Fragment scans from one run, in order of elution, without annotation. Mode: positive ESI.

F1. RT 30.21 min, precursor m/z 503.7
281.1|24,
403.6|6,
416.3|6,
429.5|7,
435.1|23,
439.4|5,
443.2|12,
444.4|5,
445.3|11,
467.5|8,
470.8|12,
471.4|100,
472.5|20,
485.5|25,
488.4|18,
489.1|27,
494.4|5,
503.4|7

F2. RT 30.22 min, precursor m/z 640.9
283.3|32,
386.6|20,
387.5|98,
388.3|85,
389.3|17,
404.9|68,
406.1|35,
437.2|32,
497.3|15,
505.1|16,
572.4|15,
573.1|100,
595.7|27,
597.2|16,
605.7|37,
608.5|43,
623.7|16,
640.6|49

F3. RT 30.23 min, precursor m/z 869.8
469.3|8,
569.7|14,
575.4|7,
585.6|21,
754.5|8,
795.8|13,
800.9|7,
808.1|9,
808.8|9,
809.9|100,
811.1|45,
812.0|39,
819.8|11,
826.0|9,
837.4|19,
850.8|7,
852.0|71,
869.9|9

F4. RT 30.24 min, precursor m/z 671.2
309.9|6,
311.5|7,
339.2|6,
397.3|11,
466.5|9,
494.4|17,
512.6|12,
535.0|9,
541.1|12,
566.2|9,
602.0|23,
603.1|22,
611.2|6,
613.5|12,
627.6|12,
639.4|16,
653.7|16,
671.5|100

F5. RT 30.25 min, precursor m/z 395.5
251.2|10,
265.3|11,
281.3|7,
289.3|7,
301.6|17,
307.2|8,
310.6|8,
319.4|13,
327.2|100,
335.2|30,
337.5|12,
354.1|51,
359.2|12,
363.4|75,
364.2|13,
377.3|57,
379.3|9,
395.3|33

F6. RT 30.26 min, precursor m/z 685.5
202.8|10,
335.6|10,
440.5|9,
456.5|9,
466.4|9,
480.6|23,
507.8|12,
508.6|32,
614.7|20,
617.2|40,
625.4|100,
626.6|16,
627.6|19,
653.4|55,
662.3|10,
666.6|14,
667.5|48,
685.6|43

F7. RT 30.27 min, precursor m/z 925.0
641.3|12,
667.8|9,
670.0|14,
852.3|31,
856.9|23,
864.1|9,
865.1|28,
866.1|12,
867.0|100,
868.0|95,
870.6|39,
878.3|9,
880.4|13,
891.0|10,
893.0|35,
897.4|9,
907.1|23,
908.0|66

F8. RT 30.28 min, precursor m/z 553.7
256.8|9,
306.2|8,
313.3|100,
314.1|10,
327.3|22,
391.8|7,
465.5|6,
485.1|17,
491.1|9,
493.6|48,
494.5|10,
498.5|6,
507.4|8,
520.7|13,
521.7|48,
535.3|34,
538.3|9,
553.5|37

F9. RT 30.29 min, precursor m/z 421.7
216.7|11,
295.2|10,
318.3|15,
319.5|13,
333.5|22,
341.4|21,
347.5|8,
352.9|100,
354.0|7,
359.3|8,
361.2|25,
363.2|20,
379.9|27,
389.3|47,
403.4|24,
404.3|20,
413.8|9,
421.3|21

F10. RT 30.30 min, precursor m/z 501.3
327.3|38,
328.5|42,
329.5|37,
364.6|75,
381.5|47,
399.2|52,
413.3|34,
425.4|33,
427.3|38,
433.0|63,
443.2|23,
468.5|59,
469.4|100,
482.7|26,
483.5|41,
484.7|33,
491.8|53,
501.5|59

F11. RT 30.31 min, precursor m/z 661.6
222.7|10,
387.6|9,
405.4|13,
423.3|17,
489.5|14,
524.5|13,
541.7|18,
592.8|15,
601.7|10,
625.6|87,
626.6|21,
628.6|28,
642.5|42,
643.1|100,
643.9|36,
644.7|16,
646.6|19,
661.6|18

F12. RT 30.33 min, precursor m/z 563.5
281.5|32,
310.4|18,
395.3|49,
409.3|25,
427.1|48,
437.0|24,
447.4|19,
495.0|75,
503.2|26,
505.4|24,
527.5|17,
530.5|42,
531.4|100,
540.5|29,
545.5|78,
547.8|20,
554.2|33,
563.5|65

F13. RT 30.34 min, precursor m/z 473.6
147.0|4,
152.8|4,
165.0|26,
198.6|4,
200.9|5,
207.0|100,
336.9|24,
343.7|6,
385.2|8,
397.1|4,
404.9|18,
413.3|4,
415.3|11,
431.2|19,
441.3|56,
442.4|6,
443.4|5,
473.5|59

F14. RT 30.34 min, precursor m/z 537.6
281.3|100,
282.3|35,
299.3|25,
469.3|13,
505.6|4,
519.7|10

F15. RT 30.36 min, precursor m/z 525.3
195.0|4,
254.2|4,
266.9|5,
314.5|5,
407.3|5,
409.4|7,
427.6|5,
440.6|9,
457.3|19,
465.2|7,
467.3|5,
479.6|8,
482.9|6,
493.4|32,
495.4|5,
507.5|14,
508.4|8,
525.5|100

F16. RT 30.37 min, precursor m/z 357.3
221.1|26,
228.0|17,
245.3|36,
256.7|18,
259.3|25,
267.1|52,
268.4|35,
269.0|100,
275.2|25,
282.5|18,
283.1|27,
296.3|19,
308.1|26,
311.1|14,
323.4|19,
325.3|44,
339.3|59,
349.4|18

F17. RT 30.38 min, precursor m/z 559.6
262.3|17,
281.3|29,
312.2|16,
355.8|60,
403.6|21,
423.0|40,
467.0|18,
491.1|77,
492.8|23,
501.3|36,
508.5|17,
527.8|52,
530.4|32,
540.6|45,
542.0|39,
542.9|24,
551.1|20,
559.5|100

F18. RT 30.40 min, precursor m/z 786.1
311.3|10,
604.3|12,
651.3|15,
667.0|11,
670.0|13,
683.8|10,
685.8|17,
701.8|17,
702.8|11,
712.0|16,
715.5|12,
725.8|100,
727.7|39,
739.6|12,
753.7|18,
755.5|10,
767.8|54,
785.7|46

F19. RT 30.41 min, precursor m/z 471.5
167.1|43,
199.2|78,
219.1|39,
329.1|27,
330.3|100,
331.3|23,
335.1|28,
339.2|31,
387.3|83,
403.2|67,
405.1|35,
412.2|28,
413.4|38,
439.2|54,
452.7|24,
453.4|24,
454.3|21,
471.2|53

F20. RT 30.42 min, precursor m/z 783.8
529.6|16,
531.5|96,
532.4|26,
683.9|24,
699.8|44,
700.8|55,
709.9|27,
715.0|32,
724.1|23,
725.0|33,
725.9|100,
727.0|25,
749.1|30,
751.4|19,
752.0|18,
765.0|24,
766.0|70,
784.0|16

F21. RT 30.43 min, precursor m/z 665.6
235.7|19,
498.4|44,
518.6|21,
547.1|27,
551.4|100,
552.3|63,
553.0|21,
605.7|24,
607.7|27,
608.6|35,
609.3|26,
611.2|18,
619.5|16,
633.2|34,
639.9|24,
646.6|22,
647.5|37,
649.1|17

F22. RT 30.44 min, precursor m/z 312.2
160.1|23,
176.1|27,
193.0|15,
196.1|13,
208.1|17,
210.9|17,
226.9|20,
243.5|23,
244.2|57,
253.3|42,
279.2|36,
283.3|40,
285.1|17,
293.2|100,
294.2|34,
297.2|29,
301.1|21,
312.5|75

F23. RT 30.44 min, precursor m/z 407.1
249.0|13,
268.8|12,
270.9|15,
305.4|10,
319.3|10,
333.3|10,
338.7|19,
339.4|51,
345.3|23,
346.3|20,
347.3|29,
349.3|100,
350.5|10,
374.6|13,
375.3|73,
388.3|12,
389.4|44,
407.2|23

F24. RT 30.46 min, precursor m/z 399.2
196.9|6,
255.2|11,
273.1|7,
287.2|9,
296.3|100,
299.2|10,
319.3|7,
323.9|10,
329.2|8,
330.3|93,
331.2|26,
341.1|6,
363.4|9,
366.3|32,
367.3|52,
381.5|43,
386.1|7,
399.5|9

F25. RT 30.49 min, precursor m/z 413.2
170.9|9,
189.1|9,
301.2|100,
311.3|6,
329.4|13,
344.6|7,
345.3|15,
380.4|9,
381.4|16,
394.4|6,
395.3|16,
396.4|3

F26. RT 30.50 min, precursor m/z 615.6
176.9|6,
179.0|62,
180.0|6,
195.0|16,
263.1|13,
279.2|23,
280.3|5,
362.8|4,
363.4|74,
364.5|7,
479.2|8,
531.5|100,
532.6|30,
547.0|15,
557.9|5,
583.4|9,
588.5|4,
597.6|4

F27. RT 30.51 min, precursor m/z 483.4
165.9|10,
323.4|12,
329.2|100,
343.2|53,
347.1|12,
355.4|9,
371.3|11,
408.6|17,
415.1|65,
418.5|10,
423.2|12,
425.5|9,
451.5|30,
464.4|23,
465.3|36,
466.4|11,
474.7|17,
483.3|21

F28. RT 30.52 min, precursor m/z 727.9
375.4|4,
443.5|7,
523.5|5,
591.1|14,
601.9|5,
641.3|7,
642.6|4,
659.1|24,
667.5|17,
668.6|9,
669.7|19,
670.8|9,
691.8|5,
695.8|13,
696.8|4,
697.5|7,
709.7|4,
727.6|100

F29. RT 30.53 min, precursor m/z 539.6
281.3|63,
282.3|100,
283.3|31,
284.3|3,
299.3|9,
300.2|14,
520.5|7,
539.6|6

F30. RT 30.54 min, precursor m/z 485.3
171.0|15,
239.3|11,
329.2|100,
330.2|43,
331.5|11,
343.3|18,
345.3|20,
389.6|10,
415.5|15,
417.1|35,
421.0|9,
427.4|24,
449.0|12,
452.5|13,
453.3|60,
466.4|15,
467.3|60,
468.4|18

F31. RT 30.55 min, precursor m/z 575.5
177.1|10,
309.3|25,
324.5|10,
402.9|9,
421.3|17,
439.2|72,
455.4|52,
495.5|9,
507.2|100,
517.4|10,
531.5|9,
539.4|22,
543.3|13,
556.5|9,
557.5|48,
559.0|16,
566.6|13,
575.5|45

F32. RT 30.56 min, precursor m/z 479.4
228.5|7,
263.3|11,
273.4|10,
279.2|12,
299.0|11,
307.3|8,
343.2|12,
362.9|10,
377.3|7,
411.0|100,
417.6|8,
419.3|19,
421.3|14,
434.5|15,
447.3|52,
451.1|18,
461.4|20,
479.5|54

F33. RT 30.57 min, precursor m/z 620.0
221.2|15,
239.1|10,
338.5|11,
433.6|12,
447.5|15,
456.5|11,
483.1|22,
499.5|100,
500.5|62,
534.6|10,
539.6|20,
551.0|25,
557.5|10,
561.5|35,
569.7|10,
587.6|32,
597.9|12,
601.8|79

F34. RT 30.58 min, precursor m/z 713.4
298.0|100,
365.5|72,
448.6|44,
461.5|44,
520.6|41,
569.6|37,
580.2|39,
629.1|46,
644.9|67,
645.6|48,
653.7|43,
656.0|36,
664.9|40,
680.8|72,
681.7|85,
694.6|97,
695.7|78,
707.2|37

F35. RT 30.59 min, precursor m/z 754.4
371.3|63,
429.4|64,
485.3|35,
487.4|37,
502.2|34,
515.4|39,
544.8|35,
601.5|50,
617.9|61,
630.0|50,
652.6|38,
657.8|37,
685.9|69,
700.6|35,
720.3|41,
736.9|48,
737.7|71,
754.1|100

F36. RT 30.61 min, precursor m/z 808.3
395.4|10,
451.5|7,
525.2|7,
611.4|21,
612.1|7,
668.6|6,
670.3|5,
708.5|5,
720.8|6,
746.6|5,
756.8|10,
763.9|5,
769.3|7,
772.6|100,
776.2|4,
789.9|14,
790.8|6,
793.0|4

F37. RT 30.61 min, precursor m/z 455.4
171.0|10,
188.8|4,
286.4|4,
315.1|93,
329.3|100,
330.4|4,
387.2|18,
422.4|6,
423.5|8

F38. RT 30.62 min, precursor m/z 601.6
179.0|69,
215.2|16,
249.1|21,
263.3|30,
281.2|10,
311.3|11,
398.6|10,
460.3|10,
465.3|100,
543.4|11,
544.0|27,
550.6|12,
568.9|14,
569.7|25,
583.3|12,
586.5|18,
588.1|11,
601.6|66

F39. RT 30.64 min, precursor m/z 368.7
149.1|5,
151.4|3,
211.2|5,
232.7|16,
256.2|3,
267.1|3,
281.2|4,
300.2|5,
301.3|82,
308.5|7,
309.3|7,
311.3|4,
324.3|17,
327.2|7,
332.2|3,
337.2|95,
350.5|6,
368.5|100

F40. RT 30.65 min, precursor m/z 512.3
221.1|39,
239.0|19,
283.4|20,
353.2|28,
381.8|21,
407.4|20,
417.5|20,
421.3|32,
451.3|70,
452.6|24,
468.0|25,
479.3|100,
480.1|50,
482.2|22,
493.4|36,
494.4|28,
495.4|53,
512.1|53

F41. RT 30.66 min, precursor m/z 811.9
569.6|8,
606.8|10,
674.7|10,
691.6|11,
727.3|11,
742.9|20,
744.1|8,
751.5|12,
753.2|12,
753.9|100,
754.9|19,
767.9|10,
779.5|8,
792.7|9,
793.8|28,
794.7|6,
795.9|9,
811.8|6

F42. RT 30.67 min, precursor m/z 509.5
335.1|7,
373.0|18,
395.3|9,
424.9|11,
441.2|100,
442.3|14,
449.5|8,
450.6|11,
451.2|12,
457.7|11,
468.1|10,
477.2|30,
478.9|9,
490.6|9,
491.4|44,
492.4|8,
493.6|7,
509.4|35

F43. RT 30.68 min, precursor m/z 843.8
615.7|19,
687.9|12,
725.9|12,
742.2|13,
755.0|31,
769.8|13,
782.8|98,
783.9|100,
784.9|90,
785.8|53,
807.9|25,
808.9|23,
810.9|14,
812.0|34,
824.9|64,
825.9|53,
828.6|12,
843.9|31

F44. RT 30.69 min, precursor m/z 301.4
164.9|4,
173.2|10,
185.4|11,
199.2|9,
216.9|4,
225.0|6,
233.0|19,
240.2|100,
241.3|5,
245.1|5,
255.1|7,
256.8|8,
258.3|4,
268.5|9,
269.2|32,
273.2|7,
282.8|4,
283.5|6

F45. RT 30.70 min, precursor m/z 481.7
169.2|8,
295.1|10,
327.5|9,
329.3|8,
345.1|25,
346.1|9,
365.4|10,
391.4|9,
393.4|10,
407.2|14,
413.2|100,
421.4|14,
423.3|23,
435.3|12,
438.7|7,
449.4|54,
450.6|13,
463.3|24

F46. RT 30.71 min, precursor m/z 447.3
141.0|11,
148.9|7,
232.1|7,
243.0|10,
279.2|27,
288.8|22,
310.8|29,
363.2|100,
379.0|65,
389.3|16,
398.5|9,
411.2|6,
415.2|17,
416.0|6,
429.4|14,
431.1|11,
436.7|8,
447.2|12

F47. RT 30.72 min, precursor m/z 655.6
267.1|7,
301.4|16,
319.1|41,
345.3|9,
352.3|11,
375.3|54,
479.6|7,
519.2|11,
587.1|16,
597.4|8,
598.3|12,
606.0|15,
612.9|12,
622.4|13,
623.5|12,
637.6|13,
644.5|30,
655.7|100

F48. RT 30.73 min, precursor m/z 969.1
697.3|11,
715.9|16,
839.3|14,
869.0|16,
878.4|26,
881.0|22,
894.3|11,
900.7|25,
906.9|13,
909.0|64,
910.9|66,
912.1|33,
922.9|11,
924.8|24,
938.1|19,
945.5|15,
951.0|70,
968.8|100

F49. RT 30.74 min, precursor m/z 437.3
301.3|37,
369.2|100,
379.4|3,
405.3|42,
419.4|5,
437.4|47

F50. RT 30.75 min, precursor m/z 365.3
126.0|14,
185.0|50,
203.0|100,
229.2|11,
253.2|6,
262.3|45,
277.1|11,
289.1|5,
290.2|5,
293.1|6,
297.1|9,
305.1|24,
306.1|4,
307.3|89,
321.0|7,
329.4|8,
333.4|27,
347.1|29

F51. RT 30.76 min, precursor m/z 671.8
284.4|16,
303.5|18,
317.4|22,
335.1|18,
472.5|19,
493.9|18,
535.5|19,
598.8|22,
603.0|78,
604.0|26,
613.7|23,
614.6|25,
621.7|20,
635.2|19,
639.5|100,
641.8|20,
651.1|30,
654.8|21

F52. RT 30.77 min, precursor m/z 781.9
450.4|39,
525.7|53,
545.8|44,
563.5|66,
564.8|34,
577.7|51,
645.1|53,
693.4|31,
699.7|58,
713.3|100,
720.4|29,
721.6|55,
723.9|93,
735.2|52,
749.7|88,
750.6|57,
764.0|63,
764.8|83

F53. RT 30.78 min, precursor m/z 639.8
199.3|10,
311.4|16,
359.4|18,
387.3|100,
405.0|38,
405.8|9,
407.0|11,
501.8|12,
502.9|31,
513.4|9,
516.5|12,
553.2|28,
603.0|16,
607.5|58,
608.7|17,
611.9|12,
621.6|10,
639.7|38

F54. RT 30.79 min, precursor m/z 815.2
527.9|19,
647.7|36,
679.0|21,
729.2|32,
730.4|28,
740.8|19,
746.6|44,
754.9|40,
756.0|29,
756.8|42,
757.9|32,
765.1|23,
772.1|18,
779.0|21,
783.7|28,
796.8|100,
797.9|38,
814.8|69

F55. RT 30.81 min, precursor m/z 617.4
178.9|41,
179.9|32,
195.0|21,
264.1|11,
279.2|11,
280.1|16,
281.1|10,
363.3|28,
364.3|30,
365.3|10,
448.1|11,
481.3|9,
532.5|100,
533.5|46,
584.5|10,
585.5|9,
599.4|46,
617.6|16

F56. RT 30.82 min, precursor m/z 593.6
309.4|100,
310.4|19,
327.3|15,
389.4|7,
390.4|7,
435.6|9,
457.1|16,
533.5|11,
535.7|7,
547.6|11,
561.3|6,
565.2|7,
574.0|7,
575.1|6,
576.5|18,
581.8|10,
585.8|7,
593.7|8

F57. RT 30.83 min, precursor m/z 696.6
292.9|27,
311.3|100,
439.5|31,
477.6|17,
493.3|50,
536.7|20,
540.5|16,
545.3|16,
628.2|21,
629.2|35,
646.6|18,
650.9|19,
653.9|18,
662.9|29,
663.7|29,
665.6|30,
667.0|30,
678.6|29

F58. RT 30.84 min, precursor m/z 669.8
283.3|30,
311.3|32,
381.9|18,
404.2|15,
427.3|16,
465.3|43,
466.3|11,
493.4|28,
494.2|12,
529.9|15,
533.1|19,
541.1|12,
600.9|100,
611.7|12,
637.7|51,
645.6|10,
651.3|17,
654.0|29

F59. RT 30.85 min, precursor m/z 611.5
283.1|20,
354.5|12,
359.5|10,
465.5|9,
475.0|11,
493.6|10,
511.3|9,
540.8|13,
543.1|11,
553.6|11,
567.3|17,
578.7|14,
579.5|15,
582.7|9,
584.3|16,
593.7|11,
602.4|16,
611.6|100

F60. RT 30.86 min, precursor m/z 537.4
281.3|100,
282.3|38,
299.4|19,
467.4|3,
468.7|3,
469.3|16,
505.4|4,
519.5|11

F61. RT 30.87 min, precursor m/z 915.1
642.6|22,
643.8|18,
687.1|14,
740.8|9,
779.0|22,
840.9|14,
846.5|26,
852.9|10,
854.1|41,
854.9|100,
857.0|13,
857.9|21,
864.8|18,
877.7|9,
883.0|51,
896.9|67,
898.7|11,
915.0|10

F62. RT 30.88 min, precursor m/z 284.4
96.9|14,
139.0|9,
185.1|7,
195.8|8,
212.1|27,
215.9|8,
220.2|8,
222.9|13,
228.2|8,
234.0|13,
243.3|11,
248.1|9,
252.1|52,
253.2|35,
266.3|12,
269.8|10,
273.2|19,
284.5|100

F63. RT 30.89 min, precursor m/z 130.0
57.0|3,
73.9|41,
83.9|6,
97.9|3,
99.9|100,
101.8|15,
111.7|3,
130.0|57

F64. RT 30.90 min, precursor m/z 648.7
263.7|33,
269.0|28,
372.4|29,
470.0|34,
512.0|53,
531.8|62,
536.3|46,
577.1|31,
580.0|80,
581.0|59,
583.3|32,
591.7|40,
592.6|100,
611.8|52,
615.8|88,
629.6|70,
633.2|49,
648.6|63

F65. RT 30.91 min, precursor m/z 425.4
154.8|4,
293.2|4,
322.5|12,
323.2|5,
357.2|100,
365.2|26,
367.3|3,
369.4|3,
384.2|3,
393.3|42,
407.5|8

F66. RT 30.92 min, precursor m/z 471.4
170.8|9,
171.9|7,
189.0|6,
219.2|8,
329.2|51,
330.2|100,
331.2|11,
387.3|6,
403.1|6,
405.0|6,
439.4|5,
471.4|4

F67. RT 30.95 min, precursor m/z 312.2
155.2|20,
196.5|28,
229.3|22,
237.3|15,
240.9|17,
244.0|22,
256.6|23,
259.0|23,
268.2|30,
269.1|16,
279.3|38,
280.1|61,
283.0|15,
293.2|16,
294.3|16,
295.3|16,
297.8|20,
312.4|100

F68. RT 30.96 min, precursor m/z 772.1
537.9|14,
543.4|13,
551.1|10,
609.4|12,
635.4|9,
654.9|9,
697.6|9,
703.0|37,
711.1|14,
711.8|100,
713.8|56,
714.7|28,
725.6|9,
739.7|32,
740.8|21,
750.8|12,
753.8|65,
765.9|9

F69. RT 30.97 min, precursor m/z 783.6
429.5|18,
487.4|34,
488.5|14,
531.5|53,
543.6|25,
601.5|30,
602.4|37,
646.8|24,
683.8|14,
699.7|22,
725.9|100,
737.8|27,
747.5|28,
751.6|24,
765.6|21,
766.2|28,
767.2|18,
783.7|15

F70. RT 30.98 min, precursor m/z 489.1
216.9|11,
317.2|9,
327.3|90,
352.9|60,
362.7|15,
401.5|12,
404.8|9,
415.4|13,
420.9|100,
429.4|21,
431.4|22,
446.6|9,
456.3|25,
457.3|75,
458.5|13,
470.5|22,
476.7|10,
489.5|16

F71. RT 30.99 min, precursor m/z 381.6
193.1|17,
245.0|27,
264.1|17,
279.0|17,
293.2|14,
298.4|12,
299.1|17,
308.6|13,
317.6|14,
321.2|30,
322.6|13,
323.3|50,
340.4|41,
345.1|12,
349.3|100,
363.3|29,
365.4|12,
381.4|30

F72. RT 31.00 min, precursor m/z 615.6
179.0|63,
180.0|7,
193.0|4,
195.1|30,
263.1|9,
279.2|25,
335.3|3,
363.3|62,
364.3|8,
447.3|8,
470.6|3,
479.1|6,
531.5|100,
532.6|33,
547.1|10,
583.5|5,
597.6|7,
615.6|5

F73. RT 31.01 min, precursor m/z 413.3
171.0|11,
189.0|4,
267.1|4,
301.2|100,
320.8|3,
325.4|6,
329.3|4,
339.2|4,
345.2|7,
353.4|4,
371.2|4,
378.2|3,
380.6|16,
381.4|31,
384.3|4,
394.5|5,
395.4|13,
413.3|5

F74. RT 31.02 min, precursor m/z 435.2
148.9|25,
179.1|28,
180.1|49,
250.0|50,
277.0|29,
280.6|23,
285.4|25,
299.3|97,
319.3|35,
366.5|39,
367.2|32,
375.4|69,
402.3|55,
403.4|100,
406.6|63,
416.5|63,
417.3|87,
435.4|31

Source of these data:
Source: Actaea racemosa
MS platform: LTQ XL
Preparation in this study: Plant material and supplements extracted; some extracts fractionated by water-methanol steps; analysed by LC-MS/MS on an LTQ XL.
Sample: material: commercial supplement
Data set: Analysis of botanicals and botanical supplements by LC-MS/MS-based molecular networking: approaches for annotating plant metabolites and authentication
MassIVE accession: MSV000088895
